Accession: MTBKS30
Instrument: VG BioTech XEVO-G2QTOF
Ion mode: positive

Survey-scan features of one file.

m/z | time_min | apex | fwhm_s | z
325.139 | 1.97 | 6.8e2 | 3 | 1
346.113 | 1.97 | 5.1e2 | 1 | -
184.061 | 1.98 | 5.5e2 | 4 | -
165.054 | 1.98 | 8.7e2 | 2 | -
183.065 | 1.99 | 1.1e3 | 4 | -
198.077 | 1.99 | 9.4e2 | 2 | -
138.091 | 1.99 | 7.1e2 | 3 | -
415.099 | 1.99 | 8.5e2 | 2 | -
193.070 | 2.00 | 6.5e2 | 2 | -
137.059 | 2.00 | 6.1e2 | 2 | -
342.140 | 2.00 | 6.7e2 | 2 | -
302.086 | 2.00 | 7.5e2 | 2 | -
302.089 | 2.00 | 5.9e2 | 1 | -
415.103 | 2.01 | 7.3e2 | 2 | -
597.230 | 2.01 | 6.9e2 | 2 | -
204.085 | 2.01 | 1.1e3 | 3 | -
544.239 | 2.01 | 1.1e3 | 2 | -
259.077 | 2.01 | 4.8e2 | 1 | -
211.061 | 2.02 | 6.9e2 | 3 | -
355.100 | 2.02 | 1.3e3 | 3 | -
241.156 | 2.03 | 5.2e2 | 2 | -
420.225 | 2.04 | 5.6e2 | 3 | -
193.070 | 2.04 | 6.8e2 | 1 | -
434.205 | 2.04 | 4.7e2 | 3 | -
141.959 | 2.04 | 5.6e2 | 1 | -
230.101 | 2.05 | 6.7e2 | 3 | -
209.092 | 2.05 | 1.3e3 | 4 | -
229.105 | 2.05 | 5.0e2 | 1 | -
145.050 | 2.05 | 5.5e2 | 1 | -
338.181 | 2.06 | 5.7e2 | 2 | -
192.064 | 2.06 | 4.9e2 | 2 | -
318.043 | 2.06 | 4.7e2 | 2 | -
119.048 | 2.06 | 4.7e2 | 1 | -
371.145 | 2.06 | 1.4e3 | 6 | -
480.253 | 2.06 | 9.8e2 | 1 | -
423.144 | 2.06 | 5.3e2 | 2 | -
303.083 | 2.07 | 9.7e2 | 2 | -
353.133 | 2.07 | 7.2e2 | 2 | -
384.147 | 2.07 | 6.6e2 | 2 | -
145.049 | 2.07 | 5.8e2 | 2 | -
258.169 | 2.07 | 4.6e2 | 1 | -
433.230 | 2.07 | 6.1e2 | 2 | -
433.226 | 2.08 | 5.2e2 | 1 | -
127.038 | 2.08 | 4.8e2 | 5 | -
303.084 | 2.08 | 1.1e3 | 3 | -
480.239 | 2.09 | 6.1e2 | 1 | -
343.140 | 2.11 | 5.3e2 | 2 | -
186.956 | 2.12 | 5.3e2 | 5 | -
271.074 | 2.13 | 1.1e3 | 3 | -
130.966 | 2.14 | 8.2e2 | 4 | -
138.091 | 2.14 | 8.4e2 | 3 | -
121.065 | 2.14 | 5.1e2 | 5 | -
532.209 | 2.14 | 8.7e2 | 1 | -
301.149 | 2.15 | 9.1e2 | 2 | -
150.071 | 2.15 | 5.9e2 | 2 | -
345.144 | 2.15 | 1.1e3 | 2 | -
150.073 | 2.15 | 6.8e2 | 2 | 2
127.070 | 2.15 | 1.4e3 | 3 | -
190.108 | 2.15 | 1.1e3 | 2 | -
532.205 | 2.15 | 1.1e3 | 2 | -
128.950 | 2.15 | 4.9e2 | 5 | -
144.102 | 2.16 | 6.6e2 | 3 | -
328.197 | 2.16 | 9.4e2 | 4 | -
450.229 | 2.17 | 5.3e2 | 2 | -
141.958 | 2.17 | 5.3e2 | 8 | -
139.039 | 2.18 | 1.1e3 | 3 | -
128.950 | 2.18 | 4.6e2 | 1 | -
250.191 | 2.18 | 6.7e2 | 6 | -
121.086 | 2.18 | 5.2e2 | 3 | -
355.102 | 2.19 | 1.6e3 | 5 | 1
458.155 | 2.19 | 7.3e2 | 1 | -
193.070 | 2.20 | 1.2e3 | 5 | -
225.087 | 2.21 | 1.1e3 | 2 | -
251.139 | 2.22 | 7.4e2 | 2 | -
373.196 | 2.22 | 4.8e2 | 2 | -
250.192 | 2.22 | 5.4e2 | 3 | -
368.102 | 2.22 | 1.2e3 | 2 | -
387.142 | 2.22 | 5.5e2 | 2 | -
247.129 | 2.22 | 4.8e2 | 2 | -
190.144 | 2.23 | 8.6e2 | 2 | -
382.036 | 2.23 | 6.9e2 | 1 | -
206.046 | 2.23 | 5.3e2 | 1 | -
168.075 | 2.24 | 5.5e2 | 1 | -
145.048 | 2.25 | 4.7e2 | 2 | -
382.031 | 2.25 | 7.0e2 | 1 | -
311.112 | 2.25 | 1.0e3 | 3 | -
458.159 | 2.26 | 6.2e2 | 2 | -
135.044 | 2.26 | 8.5e2 | 4 | -
149.059 | 2.27 | 9.1e2 | 3 | -
385.097 | 2.27 | 6.8e2 | 1 | -
512.216 | 2.27 | 6.0e2 | 1 | -
289.091 | 2.27 | 9.3e2 | 2 | -
474.105 | 2.28 | 8.0e2 | 2 | -
415.090 | 2.28 | 7.4e2 | 1 | -
121.064 | 2.28 | 5.9e2 | 3 | -
138.091 | 2.28 | 4.6e2 | 2 | -
182.116 | 2.29 | 5.5e2 | 0 | -
158.070 | 2.29 | 1.3e3 | 2 | -
289.088 | 2.29 | 4.7e2 | 1 | -
543.226 | 2.30 | 7.4e2 | 1 | -
182.118 | 2.30 | 6.4e2 | 2 | -
135.067 | 2.30 | 1.5e3 | 3 | -
341.125 | 2.30 | 6.9e2 | 2 | -
422.194 | 2.31 | 5.8e2 | 1 | -
359.134 | 2.31 | 6.2e2 | 2 | -
181.085 | 2.31 | 1.5e3 | 3 | -
806.187 | 2.31 | 4.8e2 | 3 | -
412.044 | 2.31 | 9.0e2 | 3 | -
376.136 | 2.32 | 1.1e3 | 3 | -
422.201 | 2.33 | 9.8e2 | 3 | -
166.057 | 2.33 | 5.2e2 | 2 | -
183.065 | 2.33 | 1.0e3 | 1 | -
341.119 | 2.33 | 5.3e2 | 4 | -
394.169 | 2.34 | 7.9e2 | 3 | -
256.154 | 2.35 | 5.5e2 | 3 | -
183.064 | 2.35 | 8.2e2 | 1 | -
394.167 | 2.35 | 5.5e2 | 1 | -
183.083 | 2.36 | 5.2e2 | 2 | -
167.071 | 2.36 | 4.7e2 | 1 | -
164.070 | 2.36 | 1.5e3 | 3 | -
210.111 | 2.36 | 5.0e2 | 1 | -
337.139 | 2.36 | 1.4e3 | 3 | 1
227.104 | 2.36 | 4.8e2 | 1 | -
320.170 | 2.37 | 1.0e3 | 1 | -
384.119 | 2.38 | 5.2e2 | 1 | -
110.020 | 2.39 | 4.8e2 | 3 | -
128.951 | 2.39 | 4.7e2 | 1 | -
169.049 | 2.40 | 9.2e2 | 2 | -
385.113 | 2.40 | 5.7e2 | 1 | -
306.156 | 2.40 | 7.1e2 | 1 | -
113.059 | 2.40 | 6.8e2 | 3 | -
137.023 | 2.41 | 9.8e2 | 3 | -
660.161 | 2.41 | 5.1e2 | 1 | -
186.955 | 2.41 | 5.0e2 | 2 | -
532.206 | 2.42 | 1.5e3 | 3 | -
369.998 | 2.42 | 7.8e2 | 3 | -
306.154 | 2.42 | 6.0e2 | 2 | -
138.054 | 2.43 | 1.3e3 | 3 | -
331.076 | 2.43 | 5.2e2 | 1 | -
256.154 | 2.43 | 6.1e2 | 2 | -
156.065 | 2.43 | 6.1e2 | 2 | -
709.288 | 2.44 | 4.8e2 | 1 | -
251.139 | 2.44 | 1.1e3 | 3 | -
692.163 | 2.44 | 5.1e2 | 1 | -
482.207 | 2.44 | 1.0e3 | 3 | -
393.103 | 2.45 | 1.5e3 | 1 | -
177.054 | 2.45 | 5.2e2 | 3 | -
225.548 | 2.45 | 4.7e2 | 1 | -
319.132 | 2.45 | 6.5e2 | 2 | 1
225.552 | 2.45 | 5.6e2 | 1 | -
317.103 | 2.45 | 4.9e2 | 1 | -
659.151 | 2.46 | 6.1e2 | 1 | -
338.133 | 2.46 | 5.5e2 | 1 | -
365.120 | 2.46 | 7.4e2 | 1 | -
674.150 | 2.46 | 8.4e2 | 2 | -
186.956 | 2.46 | 5.2e2 | 2 | -
158.116 | 2.46 | 4.9e2 | 1 | -
659.160 | 2.47 | 7.8e2 | 4 | -
518.141 | 2.47 | 4.9e2 | 3 | -
393.103 | 2.47 | 5.1e2 | 1 | -
365.121 | 2.47 | 1.1e3 | 2 | -
676.239 | 2.48 | 4.7e2 | 1 | -
661.175 | 2.48 | 9.0e2 | 4 | -
110.020 | 2.48 | 5.2e2 | 4 | -
691.186 | 2.49 | 8.4e2 | 2 | -
163.039 | 2.49 | 1.1e3 | 4 | -
341.062 | 2.49 | 6.5e2 | 3 | -
709.197 | 2.49 | 8.1e2 | 3 | 1
516.118 | 2.49 | 5.3e2 | 1 | -
355.100 | 2.49 | 1.1e3 | 2 | -
482.204 | 2.49 | 6.4e2 | 1 | -
402.208 | 2.49 | 5.0e2 | 1 | -
707.185 | 2.49 | 4.9e2 | 1 | -
674.156 | 2.50 | 7.0e2 | 1 | -
158.000 | 2.50 | 4.7e2 | 1 | -
676.246 | 2.50 | 8.8e2 | 3 | -
705.174 | 2.50 | 6.6e2 | 2 | -
131.071 | 2.50 | 5.1e2 | 2 | -
499.123 | 2.50 | 4.9e2 | 4 | -
456.148 | 2.50 | 4.7e2 | 1 | -
130.966 | 2.50 | 8.1e2 | 5 | -
181.085 | 2.50 | 4.9e2 | 3 | -
692.159 | 2.51 | 5.1e2 | 2 | -
705.166 | 2.51 | 7.9e2 | 2 | -
661.163 | 2.52 | 5.1e2 | 1 | -
158.118 | 2.52 | 7.3e2 | 3 | -
321.173 | 2.52 | 4.8e2 | 2 | -
674.146 | 2.52 | 5.5e2 | 2 | -
661.173 | 2.53 | 4.8e2 | 2 | 1
240.159 | 2.54 | 1.1e3 | 2 | 1
402.215 | 2.54 | 1.0e3 | 1 | -
674.158 | 2.54 | 4.7e2 | 2 | -
154.086 | 2.54 | 8.3e2 | 2 | 1
178.050 | 2.55 | 5.2e2 | 2 | -
402.212 | 2.55 | 1.1e3 | 3 | -
209.152 | 2.56 | 5.2e2 | 3 | -
281.101 | 2.56 | 5.2e2 | 1 | -
517.136 | 2.56 | 5.0e2 | 2 | -
547.194 | 2.56 | 5.4e2 | 2 | -
240.164 | 2.56 | 5.1e2 | 1 | -
158.000 | 2.56 | 5.0e2 | 1 | -
208.049 | 2.56 | 4.8e2 | 2 | -
674.149 | 2.57 | 5.6e2 | 4 | -
105.070 | 2.57 | 1.5e3 | 3 | -
240.159 | 2.57 | 5.5e2 | 1 | -
456.141 | 2.57 | 7.9e2 | 1 | -
418.243 | 2.57 | 1.5e3 | 2 | -
158.002 | 2.57 | 5.0e2 | 5 | -
306.150 | 2.57 | 4.9e2 | 1 | -
342.213 | 2.58 | 1.2e3 | 3 | 1
336.111 | 2.58 | 5.7e2 | 2 | -
135.101 | 2.58 | 9.2e2 | 4 | 1
122.096 | 2.58 | 1.6e3 | 3 | -
281.100 | 2.59 | 7.9e2 | 2 | -
306.155 | 2.59 | 6.9e2 | 2 | -
113.060 | 2.60 | 8.4e2 | 3 | -
517.143 | 2.60 | 8.1e2 | 1 | -
375.103 | 2.60 | 6.1e2 | 1 | -
658.168 | 2.60 | 5.2e2 | 2 | -
375.108 | 2.61 | 6.3e2 | 3 | -
306.159 | 2.61 | 4.7e2 | 2 | -
691.187 | 2.63 | 7.9e2 | 3 | -
517.129 | 2.63 | 8.6e2 | 3 | -
705.164 | 2.63 | 6.0e2 | 4 | 1
169.122 | 2.63 | 5.8e2 | 2 | -
692.186 | 2.64 | 4.8e2 | 3 | -
151.112 | 2.64 | 1.1e3 | 3 | -
515.119 | 2.64 | 1.0e3 | 4 | 1
115.076 | 2.64 | 5.4e2 | 3 | -
705.173 | 2.65 | 6.3e2 | 1 | -
224.129 | 2.65 | 1.0e3 | 2 | -
517.137 | 2.65 | 9.8e2 | 4 | -
661.253 | 2.65 | 4.9e2 | 2 | -
710.203 | 2.66 | 5.5e2 | 1 | -
449.041 | 2.66 | 5.9e2 | 2 | 1
137.059 | 2.66 | 5.5e2 | 3 | -
193.131 | 2.66 | 8.1e2 | 1 | -
408.016 | 2.66 | 4.6e2 | 2 | -
660.252 | 2.67 | 1.5e3 | 4 | -
137.062 | 2.67 | 5.0e2 | 1 | -
763.122 | 2.67 | 7.8e2 | 2 | -
354.099 | 2.68 | 7.0e2 | 2 | -
184.068 | 2.68 | 7.8e2 | 3 | -
1117.227 | 2.68 | 6.4e2 | 1 | -
707.193 | 2.68 | 6.0e2 | 1 | -
133.028 | 2.68 | 7.8e2 | 2 | -
383.073 | 2.68 | 7.6e2 | 2 | -
177.054 | 2.68 | 7.4e2 | 3 | -
408.012 | 2.68 | 4.6e2 | 1 | -
658.152 | 2.69 | 5.3e2 | 1 | -
1118.222 | 2.69 | 5.0e2 | 0 | -
762.107 | 2.69 | 7.3e2 | 2 | -
496.233 | 2.69 | 5.7e2 | 1 | 1
660.257 | 2.69 | 1.1e3 | 2 | 1
165.058 | 2.69 | 5.5e2 | 1 | -
141.957 | 2.69 | 4.8e2 | 1 | -
1117.209 | 2.69 | 9.9e2 | 2 | -
390.175 | 2.69 | 7.6e2 | 2 | -
496.238 | 2.69 | 6.0e2 | 2 | 1
337.092 | 2.70 | 8.0e2 | 2 | 1
1115.197 | 2.70 | 7.0e2 | 2 | -
145.028 | 2.70 | 9.3e2 | 4 | -
1116.211 | 2.70 | 1.1e3 | 2 | -
335.077 | 2.70 | 5.2e2 | 3 | -
165.041 | 2.70 | 6.8e2 | 1 | -
383.081 | 2.70 | 5.2e2 | 1 | -
325.091 | 2.71 | 1.3e3 | 4 | -
165.045 | 2.71 | 1.1e3 | 1 | -
357.109 | 2.71 | 7.7e2 | 3 | -
288.018 | 2.71 | 6.0e2 | 4 | -
383.074 | 2.71 | 5.6e2 | 1 | -
1116.195 | 2.71 | 8.2e2 | 3 | -
775.273 | 2.71 | 4.6e2 | 2 | -
448.194 | 2.71 | 1.0e3 | 1 | -
762.112 | 2.72 | 5.7e2 | 1 | -
1014.455 | 2.72 | 5.5e2 | 1 | -
287.113 | 2.72 | 5.0e2 | 2 | -
346.130 | 2.72 | 4.7e2 | 3 | -
354.092 | 2.73 | 7.0e2 | 3 | -
321.144 | 2.74 | 1.4e3 | 3 | 1
707.184 | 2.74 | 6.8e2 | 2 | 1
375.106 | 2.74 | 1.1e3 | 3 | -
709.203 | 2.75 | 1.2e3 | 1 | -
308.171 | 2.75 | 6.9e2 | 2 | -
324.107 | 2.75 | 4.8e2 | 3 | -
113.060 | 2.75 | 8.6e2 | 3 | -
515.117 | 2.75 | 7.7e2 | 4 | -
132.044 | 2.75 | 5.8e2 | 3 | -
336.107 | 2.75 | 5.7e2 | 2 | -
448.199 | 2.75 | 5.0e2 | 1 | -
166.086 | 2.76 | 9.8e2 | 2 | -
692.187 | 2.76 | 6.9e2 | 1 | -
353.131 | 2.76 | 5.8e2 | 1 | -
705.165 | 2.76 | 4.6e2 | 1 | -
660.172 | 2.76 | 1.5e3 | 5 | -
517.134 | 2.77 | 8.8e2 | 2 | -
196.097 | 2.77 | 8.4e2 | 2 | -
353.134 | 2.77 | 7.8e2 | 3 | -
707.179 | 2.77 | 7.7e2 | 1 | -
336.120 | 2.77 | 5.4e2 | 1 | -
158.956 | 2.77 | 5.1e2 | 1 | -
709.195 | 2.77 | 1.1e3 | 1 | -
95.086 | 2.78 | 5.5e2 | 2 | -
215.130 | 2.78 | 4.8e2 | 1 | -
658.153 | 2.78 | 7.8e2 | 2 | 1
331.117 | 2.78 | 7.4e2 | 1 | 1
121.066 | 2.78 | 6.6e2 | 1 | -
707.190 | 2.79 | 4.9e2 | 1 | 1
517.127 | 2.79 | 6.1e2 | 0 | -
196.063 | 2.80 | 5.8e2 | 0 | -
189.073 | 2.80 | 5.2e2 | 2 | -
658.156 | 2.80 | 8.5e2 | 5 | -
162.054 | 2.80 | 5.9e2 | 3 | -
483.192 | 2.80 | 5.1e2 | 1 | -
146.059 | 2.80 | 5.4e2 | 3 | -
196.060 | 2.80 | 5.1e2 | 2 | -
520.271 | 2.81 | 4.7e2 | 2 | -
705.172 | 2.81 | 4.7e2 | 1 | -
661.175 | 2.81 | 4.9e2 | 4 | -
281.100 | 2.81 | 1.5e3 | 3 | -
181.086 | 2.82 | 1.1e3 | 3 | -
707.178 | 2.82 | 7.5e2 | 1 | -
302.124 | 2.82 | 7.0e2 | 1 | -
121.065 | 2.82 | 7.8e2 | 5 | -
692.200 | 2.82 | 6.2e2 | 1 | -
710.203 | 2.82 | 5.2e2 | 1 | -
355.103 | 2.83 | 7.7e2 | 2 | -
515.124 | 2.83 | 7.3e2 | 2 | -
153.110 | 2.83 | 4.8e2 | 3 | -
512.250 | 2.83 | 7.9e2 | 1 | 1
692.172 | 2.83 | 7.5e2 | 1 | 1
110.020 | 2.83 | 4.9e2 | 7 | -
692.190 | 2.83 | 1.1e3 | 2 | -
447.111 | 2.83 | 6.0e2 | 1 | -
517.132 | 2.83 | 6.0e2 | 3 | -
707.182 | 2.84 | 9.8e2 | 5 | -
212.092 | 2.84 | 4.8e2 | 2 | -
302.125 | 2.85 | 6.6e2 | 1 | -
341.088 | 2.85 | 7.1e2 | 2 | 1
705.171 | 2.85 | 5.6e2 | 3 | -
517.138 | 2.86 | 5.9e2 | 1 | 1
659.157 | 2.86 | 4.7e2 | 1 | -
515.119 | 2.86 | 1.1e3 | 6 | 1
710.201 | 2.86 | 9.2e2 | 4 | -
447.116 | 2.86 | 7.6e2 | 1 | -
295.061 | 2.86 | 5.1e2 | 3 | -
660.173 | 2.87 | 9.3e2 | 1 | 1
158.961 | 2.87 | 1.4e3 | 18 | -
447.116 | 2.87 | 6.0e2 | 1 | -
158.003 | 2.88 | 5.6e2 | 3 | -
266.149 | 2.88 | 4.8e2 | 1 | -
692.182 | 2.88 | 7.1e2 | 1 | -
320.153 | 2.88 | 7.0e2 | 2 | -
705.159 | 2.88 | 4.7e2 | 1 | -
355.102 | 2.88 | 5.7e2 | 1 | -
320.157 | 2.88 | 8.0e2 | 1 | -
482.164 | 2.89 | 5.8e2 | 3 | 1
242.138 | 2.89 | 9.2e2 | 2 | -
776.229 | 2.89 | 6.2e2 | 1 | -
611.159 | 2.89 | 5.9e2 | 1 | -
707.192 | 2.89 | 6.0e2 | 1 | 1
198.074 | 2.89 | 6.3e2 | 2 | -
242.142 | 2.90 | 8.2e2 | 1 | -
693.195 | 2.90 | 6.2e2 | 4 | -
658.162 | 2.90 | 6.1e2 | 1 | -
447.115 | 2.90 | 4.7e2 | 1 | -
692.192 | 2.90 | 7.6e2 | 2 | -
658.154 | 2.90 | 4.7e2 | 1 | 1
336.108 | 2.90 | 1.3e3 | 3 | 1
611.169 | 2.91 | 5.9e2 | 1 | -
517.133 | 2.91 | 5.5e2 | 1 | -
487.127 | 2.91 | 4.7e2 | 2 | -
265.157 | 2.91 | 1.1e3 | 1 | -
335.124 | 2.91 | 8.0e2 | 2 | -
710.208 | 2.91 | 5.0e2 | 2 | -
705.170 | 2.91 | 4.6e2 | 3 | -
265.143 | 2.91 | 9.9e2 | 1 | -
295.115 | 2.91 | 7.4e2 | 2 | -
466.107 | 2.91 | 6.2e2 | 3 | -
584.238 | 2.92 | 4.6e2 | 1 | -
353.135 | 2.92 | 5.6e2 | 1 | -
786.346 | 2.92 | 5.0e2 | 1 | -
786.337 | 2.92 | 6.5e2 | 2 | -
692.186 | 2.92 | 6.8e2 | 1 | -
514.195 | 2.93 | 7.4e2 | 1 | -
335.121 | 2.93 | 4.9e2 | 1 | -
295.112 | 2.93 | 5.4e2 | 2 | -
265.155 | 2.93 | 4.6e2 | 1 | -
611.162 | 2.94 | 1.2e3 | 3 | -
628.164 | 2.94 | 8.7e2 | 1 | -
466.134 | 2.94 | 1.6e3 | 3 | -
407.129 | 2.96 | 6.4e2 | 3 | -
235.144 | 2.96 | 7.7e2 | 2 | 1
223.133 | 2.96 | 5.3e2 | 2 | -
181.086 | 2.96 | 1.2e3 | 3 | -
205.122 | 2.96 | 9.1e2 | 1 | -
709.198 | 2.97 | 7.4e2 | 4 | -
235.140 | 2.97 | 5.0e2 | 1 | -
165.091 | 2.97 | 4.8e2 | 2 | -
205.124 | 2.98 | 7.8e2 | 1 | -
